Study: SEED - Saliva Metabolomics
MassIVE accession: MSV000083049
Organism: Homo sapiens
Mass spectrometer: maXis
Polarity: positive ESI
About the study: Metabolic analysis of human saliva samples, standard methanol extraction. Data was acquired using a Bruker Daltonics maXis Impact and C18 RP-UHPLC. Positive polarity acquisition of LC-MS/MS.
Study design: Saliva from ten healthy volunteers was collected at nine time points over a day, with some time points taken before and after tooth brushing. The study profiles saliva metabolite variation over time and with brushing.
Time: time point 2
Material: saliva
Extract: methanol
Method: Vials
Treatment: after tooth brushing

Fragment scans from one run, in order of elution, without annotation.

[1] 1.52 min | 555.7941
70.0651 / 13
98.0603 / 12
110.0716 / 40
126.0554 / 20
195.1141 / 16
235.1187 / 100
244.1310 / 16
314.1612 / 41
341.6865 / 22
342.1870 / 12
390.2126 / 43
390.7133 / 24
438.7361 / 30
439.2418 / 14
487.2637 / 34
487.7651 / 22
546.7899 / 22
547.2880 / 23

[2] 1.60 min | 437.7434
70.0652 / 28
98.0597 / 14
126.0553 / 22
127.0869 / 100
128.0898 / 11
129.1024 / 42
147.0772 / 21
155.0817 / 79
167.1182 / 8
186.1243 / 38
195.1136 / 13
244.1297 / 76
245.1324 / 11
252.1355 / 13
283.1773 / 57
284.1812 / 10
380.2298 / 51
381.2313 / 14

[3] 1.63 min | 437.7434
70.0651 / 35
98.0603 / 16
126.0548 / 22
127.0868 / 100
128.0896 / 9
129.1024 / 51
147.0766 / 18
155.0818 / 84
167.1186 / 8
186.1239 / 34
195.1129 / 14
244.1299 / 72
245.1332 / 10
252.1354 / 12
283.1775 / 58
284.1799 / 10
380.2289 / 49
381.2342 / 14

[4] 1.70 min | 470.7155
126.0539 / 12
127.0845 / 4
181.0731 / 31
226.1179 / 4
227.1023 / 5
228.9780 / 5
288.0980 / 4
323.1701 / 4
343.1806 / 6
399.0856 / 5
416.1876 / 10
417.1928 / 6
440.2225 / 5
454.2429 / 5
464.2183 / 5
467.7092 / 5
468.2085 / 10
470.7159 / 100

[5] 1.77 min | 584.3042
70.0650 / 15
98.0602 / 20
122.0715 / 19
126.0550 / 33
155.0824 / 17
167.0933 / 56
167.1187 / 15
178.0614 / 41
195.0880 / 100
195.1131 / 23
244.1296 / 25
341.6870 / 33
390.2126 / 73
390.7117 / 30
438.7379 / 46
439.2401 / 24
487.2644 / 87
487.7660 / 49

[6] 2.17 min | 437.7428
70.0651 / 43
98.0597 / 16
126.0552 / 27
127.0869 / 100
128.0898 / 12
129.1022 / 49
147.0766 / 21
155.0822 / 84
167.1183 / 10
186.1241 / 37
195.1147 / 10
227.1039 / 10
244.1292 / 81
252.1327 / 18
283.1776 / 66
284.1830 / 9
380.2294 / 69
381.2346 / 12

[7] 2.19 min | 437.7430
70.0656 / 18
98.0602 / 15
126.0555 / 19
127.0867 / 100
129.1023 / 43
147.0776 / 21
155.0813 / 55
156.0866 / 8
167.1178 / 9
186.1237 / 27
195.1118 / 16
244.1297 / 70
245.1331 / 11
252.1350 / 10
283.1760 / 53
284.1789 / 8
380.2310 / 47
381.2326 / 10

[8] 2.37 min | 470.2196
70.0650 / 73
98.0601 / 87
126.0551 / 100
127.0866 / 24
155.0818 / 20
167.1186 / 39
195.1132 / 44
244.1295 / 28
323.1702 / 73
323.6738 / 12
371.6963 / 74
372.1987 / 33
388.1965 / 47
389.1847 / 22
402.2118 / 12
420.2225 / 87
420.7231 / 31
421.2258 / 17

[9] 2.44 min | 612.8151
70.0649 / 17
127.0866 / 100
128.0896 / 11
155.0816 / 83
213.1242 / 39
226.1192 / 13
252.1347 / 11
254.1618 / 20
269.1605 / 12
380.1930 / 10
466.2769 / 51
467.2781 / 13
535.7769 / 14
536.2778 / 10
584.3040 / 14
584.8062 / 13
605.2771 / 10
612.8138 / 90

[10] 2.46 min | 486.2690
70.0650 / 27
98.0601 / 16
126.0551 / 29
127.0867 / 96
129.1023 / 29
147.0766 / 12
155.0817 / 100
156.0845 / 9
167.1182 / 13
186.1241 / 22
195.1132 / 22
244.1297 / 54
252.1350 / 18
283.1770 / 51
284.1800 / 9
380.2297 / 60
381.2329 / 15
477.2819 / 16

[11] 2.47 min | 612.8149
70.0646 / 17
110.0711 / 10
127.0866 / 100
155.0817 / 85
213.1247 / 39
226.1189 / 17
252.1346 / 14
254.1612 / 19
269.1608 / 11
369.2238 / 8
466.2777 / 46
467.2787 / 16
478.7429 / 9
535.7773 / 11
584.3061 / 17
584.8091 / 8
605.2769 / 13
612.8145 / 68

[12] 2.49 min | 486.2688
70.0649 / 22
98.0600 / 16
126.0552 / 29
127.0866 / 92
128.0897 / 9
129.1022 / 27
147.0767 / 10
155.0817 / 100
156.0844 / 9
167.1185 / 12
186.1241 / 21
195.1131 / 20
244.1297 / 49
252.1342 / 17
283.1768 / 46
380.2296 / 56
381.2330 / 14
477.2816 / 14

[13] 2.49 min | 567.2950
70.0648 / 22
126.0546 / 22
127.0866 / 63
129.1015 / 12
147.0767 / 14
155.0815 / 100
167.1181 / 13
187.1080 / 12
195.1134 / 21
205.0980 / 21
233.0923 / 14
235.1085 / 17
244.1292 / 56
252.1348 / 18
253.1208 / 16
263.1013 / 11
283.1774 / 11
380.2297 / 21

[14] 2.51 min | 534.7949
70.0649 / 18
98.0601 / 12
126.0551 / 28
127.0867 / 73
129.1022 / 14
155.0817 / 100
167.1182 / 12
186.1241 / 12
195.1132 / 25
244.1297 / 37
252.1347 / 23
283.1771 / 32
360.7059 / 11
380.2298 / 49
381.2326 / 12
457.7577 / 12
477.2818 / 18
526.2983 / 15

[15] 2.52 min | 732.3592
110.0713 / 34
126.0548 / 6
167.0930 / 7
224.1148 / 7
244.1294 / 8
390.2121 / 16
390.7138 / 6
438.7383 / 12
439.2401 / 7
463.2050 / 66
464.2079 / 16
487.2639 / 31
487.7655 / 17
491.1992 / 67
492.2022 / 17
588.2516 / 7
682.3619 / 8
732.3584 / 100

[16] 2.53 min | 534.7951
70.0649 / 18
98.0599 / 14
126.0549 / 28
127.0866 / 73
129.1024 / 14
155.0816 / 100
167.1180 / 13
186.1240 / 12
195.1132 / 24
244.1298 / 37
252.1346 / 23
283.1771 / 33
349.1868 / 11
380.2295 / 50
381.2323 / 12
457.7576 / 11
477.2816 / 18
526.2980 / 15

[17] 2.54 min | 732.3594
110.0711 / 37
126.0549 / 7
167.0927 / 10
224.1142 / 8
244.1293 / 8
297.1188 / 6
390.2112 / 19
390.7135 / 7
438.7368 / 12
463.2047 / 73
464.2073 / 19
487.2643 / 34
487.7653 / 20
491.1995 / 70
492.2027 / 16
588.2520 / 7
682.3622 / 9
732.3581 / 100

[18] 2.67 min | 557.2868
70.0650 / 23
126.0556 / 9
129.1020 / 17
147.0765 / 11
183.0766 / 19
195.1129 / 10
226.1188 / 28
238.1194 / 11
244.1297 / 48
266.1138 / 100
267.1165 / 18
335.1711 / 21
363.1662 / 13
376.2070 / 12
411.2351 / 25
424.7353 / 12
508.2870 / 35
509.2915 / 12

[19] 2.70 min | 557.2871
70.0650 / 19
126.0550 / 10
129.1023 / 20
155.0819 / 12
183.0767 / 15
226.1188 / 27
238.1183 / 10
244.1290 / 50
266.1136 / 100
267.1158 / 14
283.1398 / 9
335.1713 / 23
363.1663 / 13
376.2084 / 12
411.2348 / 28
424.7341 / 12
508.2865 / 32
509.2891 / 11

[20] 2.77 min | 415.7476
70.0649 / 17
86.0969 / 3
116.0701 / 4
172.1089 / 2
197.1035 / 20
199.1409 / 4
213.1249 / 15
214.1298 / 51
215.1324 / 6
247.1668 / 7
261.1634 / 6
299.2194 / 29
300.2210 / 6
310.1823 / 2
311.1830 / 4
327.2142 / 100
328.2168 / 20
396.2710 / 3

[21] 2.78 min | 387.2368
70.0649 / 13
110.0709 / 4
112.0865 / 5
116.0717 / 2
129.1040 / 3
156.0770 / 3
157.1085 / 13
170.1293 / 9
174.1347 / 3
183.1483 / 4
184.1275 / 11
213.1232 / 10
225.1702 / 4
242.1982 / 25
243.1998 / 4
270.1925 / 100
271.1952 / 14
367.2448 / 6

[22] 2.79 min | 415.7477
70.0649 / 15
86.0966 / 3
116.0701 / 3
126.0546 / 3
197.1039 / 23
199.1409 / 3
213.1240 / 17
214.1299 / 52
215.1323 / 5
247.1658 / 6
261.1642 / 5
299.2195 / 32
300.2210 / 6
310.1772 / 3
311.1839 / 6
327.2140 / 100
328.2167 / 19
396.2710 / 3

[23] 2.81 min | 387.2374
70.0647 / 14
84.0805 / 4
110.0711 / 6
112.0862 / 5
120.0807 / 4
129.1028 / 5
156.0769 / 6
157.1091 / 18
170.1297 / 6
184.1257 / 18
213.1240 / 9
225.1706 / 4
235.1177 / 5
242.1986 / 27
243.2011 / 5
270.1927 / 100
271.1954 / 17
367.2439 / 4

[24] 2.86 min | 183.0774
95.0248 / 4
98.9748 / 8
100.9909 / 76
104.0305 / 6
112.9911 / 5
113.0357 / 7
117.0374 / 13
119.0012 / 35
124.9899 / 12
126.0442 / 14
139.0510 / 25
143.0013 / 12
145.0170 / 100
148.0566 / 8
161.0132 / 5
161.0649 / 20
163.0282 / 78
181.0379 / 16

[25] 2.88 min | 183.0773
97.9687 / 4
98.9747 / 10
100.9908 / 97
104.0311 / 12
113.0368 / 13
117.0378 / 12
119.0022 / 22
124.9913 / 16
126.0431 / 19
137.0112 / 8
139.0522 / 32
143.0009 / 13
145.0170 / 100
148.0575 / 7
161.0113 / 8
161.0648 / 25
163.0276 / 73
181.0390 / 17

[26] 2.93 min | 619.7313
86.0958 / 10
126.0550 / 14
167.1178 / 7
183.1490 / 13
195.1125 / 23
211.1435 / 16
213.1233 / 55
310.1758 / 73
311.1779 / 14
405.2491 / 7
407.2282 / 100
408.2317 / 26
477.9896 / 13
504.2809 / 50
505.2851 / 16
540.0052 / 28
558.0173 / 9
617.3640 / 22

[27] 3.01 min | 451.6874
189.0441 / 13
207.0544 / 10
233.0703 / 34
251.0790 / 20
259.0842 / 9
272.1166 / 11
277.0956 / 29
286.1138 / 14
301.1263 / 13
321.1227 / 13
323.1369 / 22
364.6544 / 48
365.1497 / 61
379.1463 / 10
393.2089 / 16
409.1741 / 100
429.1758 / 12
429.6779 / 10

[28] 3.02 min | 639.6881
323.1371 / 6
364.6565 / 31
365.1530 / 22
365.6524 / 7
378.6529 / 15
379.1515 / 12
387.6577 / 18
388.1589 / 10
429.1760 / 31
429.6783 / 17
443.1735 / 20
443.6759 / 12
444.1790 / 5
451.6861 / 100
452.1888 / 52
452.6900 / 19
590.6978 / 9
591.2021 / 5

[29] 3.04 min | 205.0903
98.9751 / 10
100.9909 / 66
117.0378 / 12
119.0009 / 31
124.9908 / 7
126.0430 / 20
137.0112 / 7
139.0513 / 39
143.0014 / 11
145.0170 / 100
148.0571 / 8
161.0117 / 9
161.0645 / 38
163.0274 / 74
181.0385 / 19
183.0777 / 22
189.0431 / 58
205.0900 / 6

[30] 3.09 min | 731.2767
175.1196 / 63
266.1130 / 41
304.1614 / 36
363.1660 / 37
428.1378 / 33
433.2032 / 52
448.2545 / 33
537.7625 / 84
538.2624 / 44
548.2293 / 100
549.2294 / 35
586.7488 / 88
587.2501 / 62
635.7392 / 27
636.2322 / 27
661.3153 / 72
682.2866 / 37
682.7817 / 30

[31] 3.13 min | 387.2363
70.0648 / 15
89.0590 / 4
112.0862 / 4
116.0704 / 3
120.0806 / 2
133.0854 / 3
157.1081 / 15
170.1284 / 7
174.1348 / 2
183.1489 / 3
184.1260 / 19
213.1234 / 8
225.1705 / 3
242.1974 / 33
243.2010 / 4
270.1920 / 100
271.1945 / 17
367.2440 / 5

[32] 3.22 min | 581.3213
70.0646 / 11
195.1126 / 7
197.1032 / 9
213.1380 / 9
214.1296 / 12
247.1652 / 10
261.1630 / 33
279.1330 / 100
280.1363 / 18
295.6925 / 7
299.2185 / 7
309.6890 / 36
310.1906 / 17
327.2131 / 30
358.2144 / 14
358.7164 / 7
424.2655 / 7
529.3103 / 7

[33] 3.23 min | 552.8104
70.0647 / 17
157.1081 / 6
170.1284 / 11
184.1259 / 59
195.1124 / 9
219.1558 / 7
233.1533 / 15
242.1975 / 12
266.1123 / 10
270.1920 / 35
279.1332 / 100
280.1362 / 17
281.1786 / 24
329.7049 / 6
335.2064 / 7
367.2449 / 11
529.3117 / 12
544.2759 / 6

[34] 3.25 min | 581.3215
70.0645 / 18
195.1125 / 10
197.1031 / 12
213.1378 / 11
214.1294 / 18
247.1650 / 14
261.1628 / 40
279.1331 / 100
280.1364 / 18
295.6914 / 8
299.2183 / 9
309.6889 / 33
310.1901 / 18
327.2132 / 40
328.2156 / 7
358.2147 / 14
424.2650 / 8
529.3116 / 8

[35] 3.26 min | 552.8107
70.0648 / 18
157.1083 / 6
170.1289 / 12
184.1261 / 61
195.1128 / 13
225.1710 / 7
233.1536 / 15
242.1966 / 13
270.1920 / 32
271.1937 / 6
279.1331 / 100
280.1359 / 15
281.1780 / 23
335.2064 / 7
367.2438 / 10
482.2629 / 6
529.3098 / 11
544.2715 / 6

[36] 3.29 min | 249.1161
100.9909 / 39
119.0009 / 18
139.0511 / 38
145.0172 / 92
152.0585 / 16
161.0646 / 64
163.0271 / 62
174.0720 / 14
181.0380 / 14
183.0772 / 34
189.0433 / 100
196.0846 / 9
205.0906 / 25
207.0535 / 71
225.0647 / 9
227.1037 / 40
233.0692 / 94
249.1158 / 28

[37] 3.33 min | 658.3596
70.0642 / 9
279.1338 / 100
280.1368 / 16
324.2035 / 13
330.1855 / 9
338.2004 / 35
338.7014 / 16
368.2044 / 14
372.7286 / 10
386.7270 / 43
387.2284 / 17
435.2526 / 19
435.7529 / 11
453.2924 / 8
481.2870 / 11
519.2955 / 9
544.2762 / 13
658.3579 / 8

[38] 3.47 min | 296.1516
89.0599 / 37
100.9925 / 19
111.0412 / 41
120.0782 / 20
145.0182 / 57
161.0647 / 29
163.0275 / 63
189.0428 / 100
190.0494 / 17
195.0650 / 14
207.0544 / 85
233.0703 / 96
234.0718 / 36
237.0612 / 23
251.0806 / 38
252.0808 / 15
277.0941 / 41
278.0981 / 25

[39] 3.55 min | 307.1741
73.0285 / 3
89.0597 / 26
94.0670 / 4
98.0578 / 3
120.0802 / 5
124.0758 / 3
130.0630 / 6
131.0034 / 4
131.0634 / 3
133.0872 / 16
150.1265 / 10
174.0631 / 5
177.1118 / 7
178.1233 / 65
194.0913 / 3
206.1540 / 100
207.1573 / 13
305.1568 / 42

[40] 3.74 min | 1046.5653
341.1821 / 4
415.2337 / 5
438.2353 / 22
439.2372 / 5
512.2853 / 11
535.2867 / 49
536.2894 / 15
609.3390 / 11
614.3298 / 5
632.3390 / 41
633.3417 / 13
729.3915 / 100
730.3946 / 41
731.3987 / 9
876.4592 / 13
877.4633 / 6
931.5005 / 6
1046.5635 / 77

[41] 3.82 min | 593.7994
120.0807 / 2
126.0531 / 10
177.1024 / 7
184.1704 / 6
195.1130 / 3
205.0973 / 5
206.1522 / 15
251.2102 / 16
252.2129 / 2
279.1359 / 3
309.2157 / 100
310.2189 / 18
376.1873 / 4
389.2199 / 2
442.2205 / 3
473.2413 / 2

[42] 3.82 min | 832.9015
70.0646 / 9
136.0755 / 8
184.1694 / 6
193.0991 / 7
199.1081 / 6
227.1038 / 16
229.1553 / 100
230.1578 / 16
244.1297 / 8
278.1132 / 6
309.2152 / 12
339.2031 / 8
355.1622 / 40
356.1635 / 7
389.1837 / 7
446.2043 / 7
583.3074 / 20
584.3106 / 8

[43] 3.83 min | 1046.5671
309.2162 / 17
318.1839 / 5
341.1831 / 7
438.2363 / 24
512.2845 / 11
535.2878 / 56
536.2892 / 13
609.3421 / 14
610.3434 / 6
632.3410 / 49
633.3437 / 18
729.3929 / 100
730.3967 / 41
731.3989 / 9
876.4608 / 13
877.4709 / 6
931.5017 / 7
1046.5665 / 90

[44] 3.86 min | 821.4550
120.0810 / 6
126.0552 / 5
195.1132 / 10
213.1239 / 20
310.1769 / 49
311.1802 / 8
318.1822 / 5
407.2292 / 53
408.2324 / 12
415.2344 / 5
504.2814 / 100
505.2846 / 30
506.2877 / 5
512.2858 / 8
609.3383 / 5
651.3489 / 9
652.3525 / 4
821.4538 / 10

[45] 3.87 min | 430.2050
86.0961 / 4
110.0712 / 9
120.0810 / 14
143.1194 / 4
177.1073 / 5
235.1169 / 4
310.1512 / 4
311.1489 / 2
319.1528 / 3
358.6791 / 11
368.6721 / 5
369.6698 / 2
372.6761 / 5
381.6760 / 6
382.1799 / 4
401.7004 / 2
428.2300 / 100
430.2048 / 12

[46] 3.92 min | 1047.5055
136.0764 / 5
198.1233 / 4
226.1194 / 38
227.1214 / 5
244.1306 / 8
279.1346 / 100
280.1381 / 16
355.1615 / 7
389.1821 / 9
487.2193 / 5
504.2453 / 47
505.2477 / 15
666.2897 / 8
667.3020 / 9
728.3613 / 6
862.4070 / 19
863.4158 / 8
877.4449 / 5

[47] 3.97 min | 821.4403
70.0644 / 12
126.0549 / 13
177.1024 / 12
195.1140 / 18
205.0979 / 10
279.1343 / 100
280.1375 / 14
304.1658 / 8
310.1758 / 17
407.2314 / 19
441.9125 / 9
442.2429 / 7
474.2638 / 10
504.2818 / 29
505.2839 / 8
557.3077 / 7
662.3631 / 17
662.8647 / 15

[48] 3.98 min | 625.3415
393.9711 / 3
475.9951 / 3
477.9892 / 5
540.0054 / 12
541.0084 / 2
558.0161 / 4
622.0283 / 100
623.0307 / 26

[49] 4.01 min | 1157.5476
211.1460 / 10
226.1187 / 47
279.1348 / 100
280.1376 / 19
355.1613 / 15
389.1817 / 13
454.1914 / 9
504.2456 / 66
505.2505 / 16
548.2294 / 17
583.2364 / 17
667.3074 / 11
698.2630 / 17
699.2620 / 8
797.3307 / 11
877.4438 / 9
886.3715 / 8
1082.4932 / 21

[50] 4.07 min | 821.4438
70.0646 / 10
126.0540 / 12
195.1134 / 14
205.0975 / 11
213.1241 / 15
279.1344 / 100
280.1371 / 20
310.1774 / 34
407.2299 / 37
474.2577 / 12
504.2839 / 63
505.2856 / 21
512.2849 / 8
544.2783 / 8
557.3071 / 15
641.3340 / 8
662.3641 / 16
662.8674 / 15

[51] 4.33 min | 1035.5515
126.0553 / 18
129.1024 / 33
217.1363 / 45
279.1352 / 18
323.1727 / 30
376.1885 / 70
473.2410 / 100
474.2444 / 30
507.2965 / 16
570.2947 / 53
571.2955 / 23
605.3306 / 16
667.3445 / 75
668.3544 / 25
702.3621 / 16
861.4523 / 75
862.4530 / 46
1024.5145 / 26

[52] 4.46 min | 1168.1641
175.1199 / 32
183.1501 / 32
211.1454 / 54
245.0782 / 32
304.1633 / 37
310.2137 / 68
433.2048 / 38
455.1786 / 55
541.2269 / 34
548.2335 / 100
661.3179 / 31
699.2484 / 60
798.3132 / 36
808.3833 / 42
822.3444 / 32
878.8857 / 31
1033.4912 / 40
1033.9905 / 45

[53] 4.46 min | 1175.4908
175.1195 / 30
183.1492 / 35
211.1447 / 58
245.0780 / 34
304.1622 / 44
310.2146 / 78
433.2049 / 49
455.1765 / 45
548.2318 / 100
549.2351 / 31
661.3137 / 37
699.2473 / 54
798.3168 / 35
808.3867 / 37
822.3412 / 30
936.4405 / 29
1033.4930 / 48
1033.9911 / 56

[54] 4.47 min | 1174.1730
183.1503 / 37
211.1448 / 64
245.0759 / 36
304.1642 / 40
310.2141 / 61
433.2085 / 42
455.1808 / 42
548.2328 / 100
584.2213 / 35
661.3127 / 42
699.2463 / 53
798.3120 / 51
808.3890 / 32
936.4447 / 50
1033.4841 / 49
1033.9944 / 42
1044.9750 / 32
1065.4789 / 33

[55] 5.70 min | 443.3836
121.1043 / 6
135.0024 / 5
256.9417 / 6
320.2971 / 12
322.3104 / 66
323.3129 / 17
340.3203 / 100
341.3238 / 39

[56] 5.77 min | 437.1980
131.0019 / 58
135.0819 / 6
136.9203 / 13
138.9192 / 6
149.0125 / 41
167.0234 / 13
172.9424 / 7
210.9600 / 16
228.9697 / 100
246.9811 / 78
264.9931 / 13
305.1085 / 9
323.1211 / 9
341.1342 / 14
397.1581 / 27
398.1606 / 8
415.1694 / 29
437.1927 / 17

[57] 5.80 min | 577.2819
142.9389 / 23
311.1272 / 100
312.1298 / 16
313.1267 / 5
329.1367 / 4

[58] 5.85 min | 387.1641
136.9219 / 100
138.9187 / 6
154.9327 / 60
156.9344 / 2
172.9433 / 43
190.9542 / 18
192.8800 / 2
210.8908 / 3
225.1551 / 3
261.1736 / 4
279.1860 / 3
305.1086 / 25
306.1122 / 3
323.1214 / 23
324.1258 / 5
341.1321 / 36
342.1378 / 4
359.1416 / 10

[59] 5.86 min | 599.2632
142.9386 / 18
311.1270 / 100
312.1305 / 16
313.1263 / 15
314.1279 / 2
329.1387 / 5
599.2597 / 4

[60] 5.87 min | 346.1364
136.9221 / 100
138.9179 / 2
154.9325 / 48
156.9301 / 2
172.9435 / 26
174.9390 / 5
190.9542 / 11
208.9644 / 3
225.1558 / 5
240.2316 / 9
241.2343 / 7
243.1609 / 4
305.1124 / 4
323.1220 / 6
341.1345 / 5

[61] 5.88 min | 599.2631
142.9385 / 17
311.1272 / 100
312.1314 / 17
313.1251 / 13
329.1365 / 5
599.2673 / 4

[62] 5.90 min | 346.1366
136.9224 / 100
138.9178 / 7
140.9154 / 3
154.9332 / 70
172.9435 / 41
174.9426 / 3
183.1753 / 5
190.9555 / 26
208.9653 / 3
225.1521 / 3
240.2311 / 10
241.2359 / 9
243.1639 / 7
261.1733 / 7
305.1111 / 4
323.1194 / 10
341.1317 / 7
342.1370 / 4

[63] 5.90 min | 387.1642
136.9220 / 100
138.9219 / 6
154.9327 / 86
156.9272 / 4
172.9433 / 52
177.9501 / 3
190.9541 / 22
192.8787 / 3
261.1776 / 4
305.1075 / 20
306.1181 / 4
323.1208 / 22
324.1212 / 4
326.8676 / 4
341.1307 / 30
342.1320 / 4
343.1280 / 4
359.1433 / 12

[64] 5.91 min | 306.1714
136.9223 / 100
154.9318 / 37
172.9429 / 34
176.9350 / 4
190.9559 / 20
243.1686 / 5

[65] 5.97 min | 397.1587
112.9920 / 7
123.0793 / 4
131.0018 / 100
136.9225 / 6
149.0133 / 54
153.0094 / 5
154.9321 / 7
165.0960 / 4
167.0222 / 24
171.1163 / 5
172.9407 / 5
210.9634 / 8
228.9709 / 65
229.9699 / 4
246.9812 / 47
247.9830 / 11
264.9941 / 6
397.1555 / 6

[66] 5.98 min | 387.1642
136.9225 / 100
138.9181 / 6
154.9324 / 67
156.9286 / 4
172.9437 / 35
190.9537 / 17
210.8906 / 3
225.1541 / 6
228.9014 / 3
261.1744 / 6
305.1126 / 18
308.8594 / 3
323.1212 / 21
324.1254 / 4
341.1317 / 33
342.1359 / 6
343.1278 / 3
359.1389 / 6

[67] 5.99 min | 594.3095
142.9395 / 17
274.8820 / 2
311.1277 / 100
312.1306 / 12
313.1303 / 5
329.1368 / 5

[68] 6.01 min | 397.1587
111.0810 / 6
112.9911 / 8
131.0022 / 100
136.9217 / 27
149.0136 / 35
167.0240 / 20
172.9454 / 13
197.9942 / 6
210.9602 / 14
228.9697 / 83
229.9737 / 6
246.9826 / 66
264.9894 / 9
305.1108 / 6
306.8133 / 6
397.1584 / 7

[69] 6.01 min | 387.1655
136.9226 / 100
138.9173 / 3
154.9327 / 57
156.9317 / 4
172.9438 / 40
174.9464 / 3
190.9533 / 11
192.8833 / 2
208.9632 / 3
243.1682 / 6
261.1743 / 4
305.1089 / 17
306.1100 / 2
323.1196 / 18
324.1251 / 4
341.1322 / 23
359.1444 / 6

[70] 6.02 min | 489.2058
112.9914 / 6
131.0022 / 34
135.0027 / 4
136.9229 / 5
149.0146 / 11
167.0199 / 9
210.9618 / 9
228.9704 / 71
229.9756 / 4
246.9814 / 100
247.9831 / 8
248.9865 / 10
264.9915 / 9
341.1358 / 5
397.1582 / 63
398.1608 / 11
415.1684 / 47
416.1717 / 13

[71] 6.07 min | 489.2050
131.0026 / 29
136.9203 / 6
149.0130 / 27
164.9323 / 9
210.9590 / 12
228.9692 / 100
246.9811 / 77
248.9775 / 5
264.9920 / 10
305.1076 / 6
311.1269 / 18
312.1358 / 8
341.1306 / 6
397.1556 / 58
398.1566 / 12
415.1689 / 49
416.1707 / 13
433.1794 / 6

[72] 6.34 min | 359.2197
83.0840 / 6
133.0318 / 3
133.0766 / 4
134.0772 / 5
299.2128 / 100
300.2137 / 20
357.1483 / 3
359.2197 / 18

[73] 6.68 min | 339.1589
125.0015 / 4
142.9386 / 100
144.9360 / 3
184.0754 / 9
240.2341 / 11
262.2578 / 3
264.2693 / 3
296.3316 / 3
339.1568 / 32

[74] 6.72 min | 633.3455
142.9390 / 16
317.2099 / 4
339.1596 / 100
340.1624 / 16
341.1556 / 5
357.1697 / 4
